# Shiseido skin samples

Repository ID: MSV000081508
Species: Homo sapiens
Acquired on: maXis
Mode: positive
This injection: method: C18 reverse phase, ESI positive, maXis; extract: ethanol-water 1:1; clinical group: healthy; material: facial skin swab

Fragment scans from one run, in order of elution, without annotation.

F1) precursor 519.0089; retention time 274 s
118.9710,15
149.0928,19
162.1147,15
173.0870,16
193.1190,20
219.0832,16
229.9193,15
263.9062,19
320.9160,14
355.7114,18
361.1718,17
395.4789,17
402.9785,14
424.4588,22
451.2481,15
459.8821,15
484.8836,16
489.9891,20
498.4914,39
507.4974,100
510.0078,18
517.3014,25

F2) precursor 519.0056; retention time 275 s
103.0782,47
191.1210,29
202.1150,38
206.9971,32
224.1414,21
262.0822,22
294.0585,28
355.2245,23
376.9831,21
386.4721,53
395.4878,34
401.8744,32
426.1834,23
443.0058,22
480.9879,25
498.4962,78
501.3271,21
507.5010,100
507.9983,39
511.5159,32
516.4587,25
516.5017,21

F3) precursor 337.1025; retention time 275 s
197.0415,16
242.9502,8
243.0790,4
265.0875,8
269.1157,7
275.0592,8
281.0221,6
281.9781,10
285.1844,11
289.8942,13
292.1486,14
299.9037,13
302.8875,2
308.8721,11
335.2150,26
335.2901,4
337.1020,100

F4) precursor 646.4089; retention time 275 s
103.0740,99
107.0503,52
117.0757,54
147.1012,96
161.1157,49
219.1617,40
221.1589,44
237.0933,47
330.1447,40
346.0396,64
460.1786,39
487.1908,45
498.3732,51
506.8117,58
515.9119,47
532.4439,80
555.0788,48
557.2317,64
562.8223,45
616.3346,52
643.9015,63
644.0275,100

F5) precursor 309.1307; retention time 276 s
124.0336,12
129.0556,10
131.9274,8
135.0940,13
225.8989,13
229.0612,8
235.0933,5
245.1891,8
251.9194,10
278.9261,13
281.8935,15
298.9153,7
306.7462,8
307.2266,10
307.2673,9
309.1300,100

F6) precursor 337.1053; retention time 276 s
231.9962,17
234.1825,5
240.2257,5
260.0786,2
279.0095,15
283.1606,9
299.9248,12
301.1284,8
311.8748,8
335.2152,9
335.2688,5
337.1026,100

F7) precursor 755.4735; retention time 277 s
103.0723,5
147.1036,7
173.1166,6
205.1166,8
257.0995,5
272.0003,8
281.9633,6
309.1735,8
385.1643,7
458.6885,7
510.2812,6
577.1160,6
586.6131,9
586.7896,6
593.9388,6
602.4216,6
637.3450,6
654.7267,9
655.4221,5
753.4977,8
753.9609,14
755.4768,100

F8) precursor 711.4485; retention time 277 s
147.1019,11
161.1190,11
193.1192,11
241.2375,14
295.8539,16
354.1803,11
398.7577,13
431.2831,16
457.1721,10
465.4037,11
513.8060,12
520.5377,18
574.0931,13
583.8068,13
584.1179,18
584.5958,14
603.1153,11
667.4183,13
696.4650,19
708.9646,13
709.4230,12
711.4553,100

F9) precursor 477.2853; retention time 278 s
103.0752,34
117.0931,14
133.0880,16
134.0894,9
148.1051,11
168.0706,9
177.0697,9
177.1141,18
205.1413,9
248.0431,8
253.1516,12
282.1703,11
317.8234,9
350.4118,10
380.9894,9
396.8202,9
406.1636,9
445.2847,8
474.2765,14
474.7762,19
475.3068,20
477.2834,100

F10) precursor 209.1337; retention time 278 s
82.0629,27
162.0042,28
186.9380,26
200.1313,37
204.9473,26
209.1344,100

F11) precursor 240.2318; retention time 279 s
98.9874,6
117.0904,9
164.0792,8
167.0710,5
185.1278,8
187.0146,7
220.9615,11
222.8454,5
240.2320,100

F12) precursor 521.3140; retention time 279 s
103.0763,46
117.0903,29
147.1031,22
177.1099,12
191.1281,8
202.1193,7
246.1429,9
297.6906,7
342.9199,10
389.2123,8
427.8684,9
428.0184,7
498.4904,21
505.2971,9
507.4968,38
508.0017,10
516.5030,9
518.3008,19
518.3455,11
518.8338,11
519.3339,10
521.3082,100

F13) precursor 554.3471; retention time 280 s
89.0561,12
103.0762,100
105.0805,12
117.0923,27
133.0867,41
147.1028,48
161.0145,11
161.1208,13
177.1093,20
191.1280,15
195.1214,11
199.0933,11
213.1176,14
245.8809,12
248.1097,11
271.1476,11
295.1430,11
297.1980,13
331.1183,13
381.0479,11
419.2306,12
463.2031,12

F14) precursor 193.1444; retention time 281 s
82.0689,4
83.0750,100
84.0802,27
122.0985,14
135.0446,18
158.0294,13
174.9692,33
191.1286,26

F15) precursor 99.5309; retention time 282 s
80.9988,25
88.0248,71
97.0281,100

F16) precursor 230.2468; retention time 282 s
187.0057,26
212.4744,19
230.2464,100

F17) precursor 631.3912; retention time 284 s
89.0591,34
103.0762,91
131.0770,44
147.1040,49
171.0807,28
195.0670,35
272.1736,27
283.1697,28
301.1870,28
321.1939,27
322.3456,32
355.1704,31
407.2151,31
430.2682,36
465.8654,27
467.8148,37
471.0994,40
477.3018,31
575.7596,34
628.8587,29
628.8987,98
629.4039,100

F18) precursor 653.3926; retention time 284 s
85.0636,9
103.0753,32
117.0920,20
133.0890,25
134.0979,18
147.1003,14
192.1442,9
221.1415,10
247.1192,10
456.2809,13
488.8045,12
489.8057,11
490.8398,10
524.1118,10
603.3571,11
605.5132,9
650.3813,15
650.9156,58
651.3481,10
651.4148,27
651.8892,14
653.3914,100

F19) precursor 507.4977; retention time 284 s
87.0824,16
100.9918,14
103.0765,100
117.0924,26
133.0856,28
146.0966,16
147.1024,30
187.1329,16
205.1423,14
213.1147,16
224.1520,18
247.1462,15
268.0002,18
303.8368,21
395.4665,19
399.2622,19
408.8701,15
447.2050,14
452.7839,15
453.9372,14
498.4955,15
507.4960,38

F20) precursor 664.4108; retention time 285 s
103.0756,100
117.0934,55
133.0822,41
147.1023,53
178.1222,20
195.1104,20
210.1153,18
231.1389,25
299.2020,19
301.1136,26
333.1866,24
404.8555,20
429.8395,21
435.7669,19
467.1852,20
491.1985,21
511.1705,25
518.5262,23
526.8178,19
527.3566,19
587.0727,18
662.3801,43

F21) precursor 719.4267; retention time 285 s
102.0668,13
103.0749,34
117.0898,9
175.0998,9
178.0951,12
181.0784,8
194.1824,8
237.1240,12
278.8655,13
280.2759,10
355.2366,9
433.7723,10
448.7821,10
581.3544,11
612.3764,11
638.6844,12
652.7908,14
661.5793,10
662.7256,9
716.9485,24
717.4448,16
719.4266,100

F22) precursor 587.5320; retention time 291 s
101.0631,6
103.0779,13
117.0933,10
121.0841,4
133.0832,6
173.1178,6
203.1233,6
270.2075,4
272.2579,100
273.2641,16
294.2395,13
294.3351,4
313.2061,4
316.2839,4
339.2265,6
342.8733,5
388.1977,5
469.1818,4
479.2491,4
512.6010,5
567.3040,4
585.4180,5

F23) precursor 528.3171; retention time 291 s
89.0623,6
103.0764,22
117.0942,10
147.0964,8
177.1144,5
216.1343,5
237.1664,6
251.2552,6
266.9447,5
267.1830,10
285.1693,4
295.1224,6
342.7167,4
350.7047,4
433.2446,5
465.8003,5
479.2856,6
509.9818,6
525.3191,6
525.8381,12
526.3127,8
528.3196,100

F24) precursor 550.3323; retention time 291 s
89.0592,6
103.0751,39
115.9579,4
117.0888,11
133.0849,5
147.1024,13
177.1090,4
227.1263,8
279.1791,4
294.2394,11
321.8968,4
359.8292,4
364.7990,4
446.8141,5
470.9874,5
524.8024,4
526.9872,11
530.8379,4
547.3245,11
547.8619,15
548.3325,8
550.3325,100

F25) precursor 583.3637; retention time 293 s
87.0453,44
89.0622,18
103.0744,72
117.0903,24
125.0912,23
133.0844,100
147.1023,50
169.1173,19
180.1092,31
187.1138,19
209.1517,20
210.0938,22
231.1406,23
279.1780,16
281.1912,19
293.8713,17
309.2105,18
341.2134,18
563.6431,20
580.8755,19
581.3228,25
581.6537,20

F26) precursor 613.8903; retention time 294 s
103.0737,100
117.0923,19
133.0860,29
150.1134,17
161.1202,20
161.1707,18
177.1077,21
205.1419,18
224.1279,18
243.1177,20
265.1587,18
322.8640,17
342.2327,18
441.2497,20
464.2864,18
516.7103,18
560.0973,21
584.2661,18
593.0095,22
611.4194,21
611.8167,20
611.9095,19

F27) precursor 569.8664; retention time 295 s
103.0774,69
107.0694,28
129.0547,27
133.0914,38
135.0038,29
161.1159,100
177.1142,53
223.1539,34
229.1581,29
256.9373,31
259.0773,27
264.0634,26
372.8470,32
379.8646,33
382.8708,28
390.8527,30
474.3027,43
514.8643,41
527.3339,30
560.4008,32
563.6684,32
569.8713,50

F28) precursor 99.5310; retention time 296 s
79.0167,36
80.9912,17
88.0237,100
88.0588,16
97.0302,56

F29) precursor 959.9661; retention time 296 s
176.0327,16
179.0291,16
183.1001,15
235.1079,16
237.8012,14
311.0898,16
375.1648,21
393.1545,13
426.1181,16
485.2011,12
669.0558,16
681.6868,15
699.3056,12
706.5063,26
744.2975,11
806.6740,15
820.6808,11
884.1138,17
931.1569,18
933.7373,14
950.1087,14
959.9611,100

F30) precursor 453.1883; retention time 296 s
133.0828,9
164.0804,9
167.0457,9
171.0999,12
178.1198,10
180.1429,7
266.8462,11
282.0280,11
311.8694,7
320.1677,7
330.8463,9
344.8142,9
361.2112,9
363.9102,6
379.1956,11
385.1530,10
415.2274,8
434.8389,10
437.8358,8
438.0110,7
451.2722,6
453.1865,100

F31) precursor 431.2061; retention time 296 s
129.0411,18
133.0626,74
134.0730,10
147.0725,10
147.0976,11
231.0932,17
241.1038,11
243.1080,14
262.1153,14
278.9092,16
280.1322,12
281.0247,15
297.1324,100
298.1956,11
324.9058,17
328.2133,12
334.8607,10
339.0871,17
370.8771,13
406.8119,10
414.8668,12
428.8468,11

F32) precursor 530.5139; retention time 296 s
80.0551,33
89.0589,31
113.0606,41
153.1003,31
178.0656,28
179.1277,38
191.1232,36
223.1715,35
224.1333,32
253.9243,39
254.1405,43
341.1715,31
436.8907,33
441.2228,30
451.5084,41
479.3000,31
484.8175,50
507.4973,88
507.9917,46
519.5054,42
527.6310,31
528.3156,100

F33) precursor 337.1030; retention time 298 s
149.0183,11
180.1357,14
228.1563,5
236.8587,10
279.1909,7
279.2187,7
280.0804,6
293.8929,13
299.2710,9
308.9046,8
311.2640,14
317.1318,8
317.2809,12
335.2070,6
337.1021,100

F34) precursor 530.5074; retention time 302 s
103.0765,100
133.0883,27
147.0998,49
161.1151,21
177.1118,42
199.0956,25
235.1532,36
239.1403,26
246.1310,26
251.1432,21
271.1577,37
277.8126,22
283.1746,29
323.2075,21
435.3195,25
474.2951,23
491.2974,21
498.4742,24
507.5149,39
510.2824,27
519.0109,36
519.5142,24

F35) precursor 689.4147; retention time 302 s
89.0585,5
103.0763,21
117.0902,8
133.0862,46
134.0894,8
143.1071,7
162.1229,5
164.1075,8
177.1115,8
195.1172,6
221.1359,5
234.1460,7
274.8961,5
338.2411,6
387.8459,6
388.8860,5
433.2372,7
446.8601,6
597.7479,7
686.9424,18
687.4382,14
689.4184,100

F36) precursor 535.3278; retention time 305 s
89.0577,11
102.0647,5
103.0745,27
104.0758,7
117.0890,12
132.0792,6
133.0879,9
136.0802,7
160.0957,6
191.1295,13
204.1000,5
253.1674,6
317.1604,6
421.2404,5
452.5037,6
472.8149,5
473.2677,7
492.4738,7
532.3193,41
532.8441,5
533.3097,5
535.3270,100

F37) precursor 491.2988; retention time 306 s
84.0546,10
103.0742,24
117.0897,46
133.0856,11
161.1150,11
167.0975,12
177.1075,9
244.1413,9
250.9416,15
251.0836,12
267.1689,10
295.2013,10
336.8871,9
354.8886,9
374.3120,8
374.8206,8
452.3842,9
457.8299,10
466.2858,9
488.2917,16
489.3074,14
491.3013,100

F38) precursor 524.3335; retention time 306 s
90.0604,25
101.0612,30
103.0752,100
117.0939,46
131.1074,24
133.0892,34
147.1027,34
161.1172,21
177.1106,64
202.1129,23
231.1400,21
237.1629,29
285.8265,22
315.1766,21
330.9724,27
380.3432,27
381.2423,25
399.3540,22
489.9896,29
506.8250,21
507.4951,38
522.2840,22

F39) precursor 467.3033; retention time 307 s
89.1035,62
101.0573,56
104.0802,53
117.0870,88
145.1228,53
147.0990,67
148.1072,59
195.1217,56
245.1519,100
284.1851,58
289.1562,55
296.8489,73
347.2397,68
350.8614,56
389.1967,57
394.8402,57
402.1340,62
405.2478,53
419.2692,53
426.8306,56
446.8256,63
465.3058,85

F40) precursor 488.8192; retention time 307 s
87.0419,48
89.0596,83
103.0738,48
117.0912,67
131.1073,56
133.0871,89
154.0995,44
161.1160,46
175.0892,56
177.1153,100
180.1039,90
205.1516,50
209.1301,58
244.0573,71
254.2426,75
275.8572,54
331.0404,65
372.2064,43
435.2511,48
447.0478,58
449.8246,47
468.2776,55

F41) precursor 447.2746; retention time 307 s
103.0729,37
117.0871,18
134.0629,22
147.1087,30
162.1141,18
179.1998,18
199.0921,27
202.1207,23
242.9734,27
280.9197,30
289.8378,27
293.1964,18
369.1392,23
374.2126,25
389.8449,24
393.9193,27
416.2248,25
417.9096,26
429.4827,36
430.9849,22
445.2120,20
447.2751,100

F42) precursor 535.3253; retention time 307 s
90.0641,9
133.0815,10
136.0082,9
147.0969,10
199.0998,8
233.0813,10
314.8438,12
328.3835,9
389.8564,12
398.8361,11
427.8556,9
439.8554,13
474.2554,11
490.8155,10
499.1922,11
500.8242,8
511.9690,12
527.0226,10
532.8234,18
532.8481,19
533.3606,11
535.3237,100

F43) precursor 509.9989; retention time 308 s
87.0479,20
98.0693,25
103.0720,48
117.1123,23
147.1059,22
175.1325,20
177.0878,24
202.1209,28
252.8578,27
254.9681,22
269.1977,23
338.8856,23
375.0380,33
377.9734,30
391.8527,26
456.8069,22
480.4872,26
498.5097,38
500.4863,23
507.4974,100
507.9946,23
508.4853,30

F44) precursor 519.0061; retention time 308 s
89.0695,25
111.0770,20
118.0932,17
129.0890,18
131.1067,23
206.9937,15
233.0774,17
247.9331,19
321.9251,27
330.9679,23
415.9233,15
424.9343,20
437.2454,22
490.1978,18
498.4868,55
499.1181,16
499.4738,14
507.4915,100
508.9886,16
516.3888,15
517.0020,20
517.2912,34

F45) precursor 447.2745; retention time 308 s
198.1034,14
245.0591,21
253.1688,14
257.1309,19
259.1704,15
262.8348,22
271.1534,16
278.9700,14
281.9301,20
331.2137,18
332.9104,19
361.1931,16
374.8025,18
388.3437,20
399.1743,14
401.2456,21
405.2411,11
412.8412,15
413.2007,16
444.2619,17
445.3003,22
447.2764,100

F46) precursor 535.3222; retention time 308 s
107.0504,27
207.1044,26
241.1459,31
254.8756,29
291.1999,31
320.1905,27
353.8220,22
368.6667,32
410.3533,29
417.2279,28
428.8307,25
452.9408,23
462.5582,23
472.8171,30
488.8433,32
517.3181,26
527.0008,24
527.2015,28
532.3207,54
533.2346,24
533.5139,29
535.3290,100

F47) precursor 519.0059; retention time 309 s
206.9521,23
227.8967,22
273.8206,30
277.1851,21
291.0827,17
305.8265,19
306.8317,18
343.9419,18
350.3595,18
375.8030,24
377.8750,21
387.2623,19
427.7907,18
451.5054,30
488.5888,21
498.5059,49
499.2217,20
501.1389,21
507.4966,100
508.0081,19
510.0035,18
516.5020,21

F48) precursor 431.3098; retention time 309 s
91.0582,21
119.0877,60
133.0648,25
135.0800,30
205.1365,19
231.0892,19
241.1432,16
254.2495,100
255.2523,33
295.1171,22
297.1418,24
298.1375,21
310.3659,17
372.2427,27
385.3073,16
389.8949,15
403.8944,21
414.8688,18
415.2159,33
417.2183,17
424.8564,23
429.2614,13

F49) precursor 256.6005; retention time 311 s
116.9859,12
128.9841,12
129.9883,11
135.0792,21
137.9963,11
149.0272,14
152.0558,10
154.9993,11
169.0509,29
173.0154,12
185.0090,9
218.9310,8
228.0840,9
236.0903,44
237.1089,9
238.1034,12
238.9902,10
245.0968,20
245.1695,10
246.0873,8
253.7124,9
254.0964,100

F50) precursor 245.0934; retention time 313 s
107.0689,78
119.0868,74
124.0847,86
135.0799,65
135.1129,80
146.9987,88
185.0771,74
187.0061,14
203.0610,35
205.1407,64
214.1515,100
223.1286,69
223.1651,24
223.9526,21
227.1452,20
236.0845,78
245.0930,62

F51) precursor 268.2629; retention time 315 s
203.1082,4
211.2009,12
223.2063,4
226.0242,17
231.9362,22
248.9425,14
249.1787,26
251.2025,16
261.1084,7
263.9132,10
268.2650,100

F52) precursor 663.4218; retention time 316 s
103.0767,65
109.0663,41
117.0935,68
120.0899,34
132.1092,38
250.1547,39
251.0995,53
253.1548,45
381.7198,35
409.6534,37
420.8348,36
460.7821,39
461.2610,38
466.5478,44
468.3263,35
475.8295,44
502.4037,36
593.3552,39
594.6131,35
624.3622,38
660.8849,47
661.8806,100

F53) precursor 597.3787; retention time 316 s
89.0630,25
103.0748,60
117.0889,100
129.0894,27
131.1081,77
145.0861,32
179.1272,33
189.1093,41
191.1266,58
199.0919,25
205.1458,37
250.1748,24
281.2560,30
381.2340,30
417.1306,35
450.2969,26
479.2888,24
504.7461,24
507.8007,27
552.7561,40
571.3862,24
595.3521,33

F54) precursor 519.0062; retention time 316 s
89.0681,26
101.0568,20
103.0783,14
117.1079,21
129.0894,16
133.0817,22
147.1065,16
162.1220,17
165.0996,16
169.0471,18
179.1254,21
183.1100,16
184.0739,26
277.2059,21
378.3053,18
395.4858,45
472.2870,16
498.4792,28
507.4977,100
516.3091,15
516.7833,19
517.4905,16

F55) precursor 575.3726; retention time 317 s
89.0601,24
103.0749,100
111.0841,27
117.0924,54
147.1003,26
161.1150,26
177.1137,27
203.1323,27
221.1365,25
231.1373,33
249.1654,37
307.2089,27
320.9150,27
325.2089,28
327.2300,24
360.2099,25
377.2100,25
421.1289,27
458.3276,26
542.8472,24
558.9714,32
573.3268,29

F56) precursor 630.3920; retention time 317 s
87.0421,5
89.0623,11
100.0982,6
101.0600,5
103.0715,13
105.0827,6
147.1010,11
155.1054,9
158.0942,7
161.1187,6
192.0559,5
287.1618,5
297.6885,6
363.1618,5
437.3260,8
452.2945,5
466.8199,5
470.2715,7
571.4595,5
627.8991,21
628.3826,8
630.3907,100

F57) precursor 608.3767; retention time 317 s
117.0901,7
133.0873,8
172.1120,6
175.1045,8
190.0177,5
191.1237,8
193.1259,6
247.1530,5
295.0933,7
384.7780,7
396.2870,6
412.2765,6
437.7941,9
438.3886,5
480.8661,5
495.8123,6
584.3659,6
590.7914,7
605.3522,6
605.8585,8
606.4048,6
608.3760,100

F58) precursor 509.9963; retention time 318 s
103.0704,23
103.0864,15
117.0900,32
131.1108,16
161.1134,21
186.0312,19
187.1735,20
228.9041,15
242.1402,16
245.1677,18
351.7383,18
379.2968,16
383.8267,15
413.8516,15
429.3472,15
478.1665,20
491.3190,17
498.4853,32
498.9960,22
500.4849,17
507.4939,100
507.9951,31

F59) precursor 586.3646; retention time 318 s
85.0631,6
99.0809,7
117.0946,7
133.0883,9
147.1053,13
175.1307,12
187.1119,7
209.1211,7
221.1387,10
275.1696,7
299.0679,9
394.0011,8
400.8470,6
461.3337,7
463.2639,7
465.0651,6
577.7869,8
583.3344,8
583.3823,11
583.8832,14
584.3723,14
586.3607,100

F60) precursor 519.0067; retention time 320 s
87.0801,29
103.0728,31
117.0892,82
131.0700,20
133.0855,24
147.0995,38
161.1198,27
205.1386,19
227.1327,26
229.9197,21
298.8991,24
301.1112,24
369.8460,25
389.2329,27
410.2139,27
430.8874,22
448.9368,21
481.4902,23
498.4931,86
498.9951,25
507.5017,100
517.3071,43
